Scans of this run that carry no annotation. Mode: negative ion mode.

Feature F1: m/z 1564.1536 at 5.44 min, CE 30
(124.281 7),(147.949 7),(195.213 8),(255.233 50),(281.249 100),(304.259 24),(612.070 7),(639.354 7),(712.614 9),(744.555 58)

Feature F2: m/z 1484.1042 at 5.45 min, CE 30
(279.234 100),(304.229 61),(461.939 13),(714.341 20),(724.527 21),(731.324 16),(1305.842 15)

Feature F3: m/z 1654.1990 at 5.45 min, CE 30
(149.219 17),(190.501 17),(281.249 100),(283.263 18),(303.234 31),(304.235 58),(304.269 21),(682.180 17),(770.571 29),(794.569 39),(1224.709 19),(1641.578 18)

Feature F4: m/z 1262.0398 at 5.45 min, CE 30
(83.888 4),(279.233 100),(304.235 21),(304.269 5),(320.654 5),(724.527 31),(827.590 5),(839.016 7),(844.138 5)

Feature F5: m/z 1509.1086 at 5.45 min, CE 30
(70.324 47),(93.949 55),(162.732 54),(303.234 74),(304.228 97),(339.249 57),(379.583 65),(711.593 60),(748.535 60),(749.532 100)

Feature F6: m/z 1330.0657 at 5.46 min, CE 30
(281.249 73),(304.238 32),(312.989 7),(331.263 100),(383.864 7),(445.063 7),(507.480 8),(716.998 8),(792.549 36),(888.812 7),(1063.190 7),(1198.322 8)

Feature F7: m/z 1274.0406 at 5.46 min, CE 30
(303.233 100),(304.264 18),(304.681 9),(503.021 8),(512.747 8),(711.252 14),(736.531 33),(890.753 10),(1102.389 9)

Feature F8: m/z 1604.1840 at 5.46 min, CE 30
(78.958 2),(102.048 3),(143.300 3),(158.810 3),(255.232 20),(281.249 100),(304.255 17),(328.858 3),(403.865 3),(515.252 3),(714.065 6),(744.555 22),(770.568 24),(1212.845 3),(1371.337 3)

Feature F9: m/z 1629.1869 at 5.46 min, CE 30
(122.596 14),(167.807 14),(170.693 17),(170.902 16),(217.535 16),(255.235 18),(264.090 16),(281.249 57),(283.264 18),(298.766 16),(303.234 18),(304.238 100),(713.671 22),(902.870 16),(905.102 16)

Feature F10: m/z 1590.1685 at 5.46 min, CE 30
(97.679 18),(109.479 21),(114.775 22),(115.291 21),(117.540 19),(197.168 19),(201.647 18),(239.560 18),(255.232 22),(281.249 100),(281.336 18),(304.259 69),(611.641 21),(770.572 26)

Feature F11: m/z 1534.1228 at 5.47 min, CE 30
(79.433 24),(99.802 26),(135.407 21),(144.986 22),(241.276 27),(304.234 100),(307.462 25),(329.247 26),(404.570 26),(535.457 26),(673.076 30),(1018.111 28),(1307.435 30)

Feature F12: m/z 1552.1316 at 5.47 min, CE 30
(96.279 11),(100.885 9),(156.923 10),(232.149 11),(255.231 10),(281.248 68),(304.244 62),(305.249 100),(331.264 48),(525.725 12),(713.030 17),(766.540 56),(792.552 17),(1274.122 11)

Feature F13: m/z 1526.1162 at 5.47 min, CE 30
(93.846 15),(238.196 16),(268.584 17),(281.249 30),(304.242 100),(305.248 60),(502.438 16),(534.557 18)

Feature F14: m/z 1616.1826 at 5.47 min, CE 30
(78.514 8),(86.165 7),(111.208 8),(127.546 8),(240.121 9),(281.248 100),(304.236 35),(711.444 11),(770.569 29),(1300.702 9)

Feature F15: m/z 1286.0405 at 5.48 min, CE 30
(140.011 4),(204.878 3),(285.258 14),(301.215 26),(303.233 31),(304.244 20),(329.249 60),(436.285 20),(596.239 3),(657.702 3),(713.392 4),(748.529 100),(1250.663 4)

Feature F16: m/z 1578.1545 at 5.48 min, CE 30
(108.138 10),(281.248 96),(304.233 22),(304.265 12),(331.266 100),(357.165 11),(711.194 18),(759.299 13),(792.555 66)

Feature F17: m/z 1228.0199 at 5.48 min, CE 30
(255.233 100),(304.230 12),(304.270 10),(415.032 8),(522.784 7),(690.509 30),(711.255 9)

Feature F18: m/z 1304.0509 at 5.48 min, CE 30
(98.074 4),(136.129 4),(140.010 7),(202.034 4),(281.248 57),(304.234 16),(305.249 100),(305.286 6),(368.785 4),(386.420 3),(621.292 3),(766.542 64)

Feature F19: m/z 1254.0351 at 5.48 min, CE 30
(255.232 78),(281.249 100),(304.227 51),(304.269 24),(396.430 13),(714.063 22),(716.523 54),(976.995 14),(996.967 13)

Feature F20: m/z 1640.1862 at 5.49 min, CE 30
(122.949 49),(123.446 44),(133.168 48),(135.914 49),(235.449 40),(303.229 46),(304.228 100),(304.267 85),(312.765 47),(711.337 71),(1367.056 50)

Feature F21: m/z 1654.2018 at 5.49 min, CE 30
(70.972 11),(94.305 12),(251.002 11),(281.248 100),(282.254 12),(303.234 24),(304.228 20),(304.265 22),(593.630 18),(662.300 13),(770.564 16),(771.575 12),(1155.750 12)

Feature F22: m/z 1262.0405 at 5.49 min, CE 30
(199.023 3),(304.266 8),(305.249 100),(418.261 4),(711.349 5),(724.529 67)

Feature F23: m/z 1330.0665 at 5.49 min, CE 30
(78.958 8),(225.929 6),(281.249 72),(304.255 15),(331.264 100),(711.228 8),(711.342 6),(717.600 6),(792.556 62),(961.852 6),(1049.369 6)

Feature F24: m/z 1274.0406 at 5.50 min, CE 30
(122.079 20),(153.833 20),(251.079 18),(303.234 100),(304.227 28),(304.264 61),(390.821 18),(622.322 21),(631.308 17),(711.236 31),(736.528 90),(838.424 19),(1197.545 20)

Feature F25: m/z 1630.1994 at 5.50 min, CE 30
(91.716 2),(102.964 2),(173.366 2),(183.684 3),(255.235 2),(272.395 2),(281.249 100),(304.259 12),(307.266 4),(336.610 3),(356.841 3),(713.742 5),(770.571 35),(1214.695 2),(1222.076 3),(1294.115 3)

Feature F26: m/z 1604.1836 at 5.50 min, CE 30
(85.117 8),(126.738 8),(255.233 16),(281.248 100),(304.230 27),(304.271 17),(464.615 8),(481.085 7),(712.856 8),(744.561 13),(770.566 31)

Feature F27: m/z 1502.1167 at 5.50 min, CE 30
(95.979 4),(120.351 5),(140.011 7),(193.758 5),(255.233 94),(281.249 100),(304.263 20),(336.520 5),(532.727 5),(647.341 5),(712.819 7),(716.526 37),(1192.291 6)

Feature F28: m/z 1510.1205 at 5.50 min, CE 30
(71.127 9),(74.098 9),(97.430 10),(110.530 9),(209.922 9),(237.086 14),(249.312 9),(301.343 11),(304.223 21),(304.264 35),(305.249 100),(655.089 10),(711.347 19),(724.528 68),(794.223 12)

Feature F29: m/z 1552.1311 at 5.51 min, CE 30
(103.302 15),(151.376 14),(281.249 100),(299.871 13),(304.237 70),(304.273 17),(305.248 99),(331.264 21),(342.683 16),(431.211 14),(713.061 27),(766.542 25),(956.884 18),(1345.699 14)

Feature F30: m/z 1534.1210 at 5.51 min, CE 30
(115.890 34),(136.766 33),(180.576 32),(251.893 30),(304.259 100),(305.251 38),(329.249 59),(711.354 50),(748.524 71)

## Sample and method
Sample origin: Homo sapiens
Mass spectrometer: Thermo Q Exactive HF hybrid Orbitrap
Sample: method: reversed phase C18, negative mode; treatment: fatty acid supplementation; material: iPSC-derived cardiomyocytes; genotype: HADHA mutant; mass range: highmz; time: 12 days
Study: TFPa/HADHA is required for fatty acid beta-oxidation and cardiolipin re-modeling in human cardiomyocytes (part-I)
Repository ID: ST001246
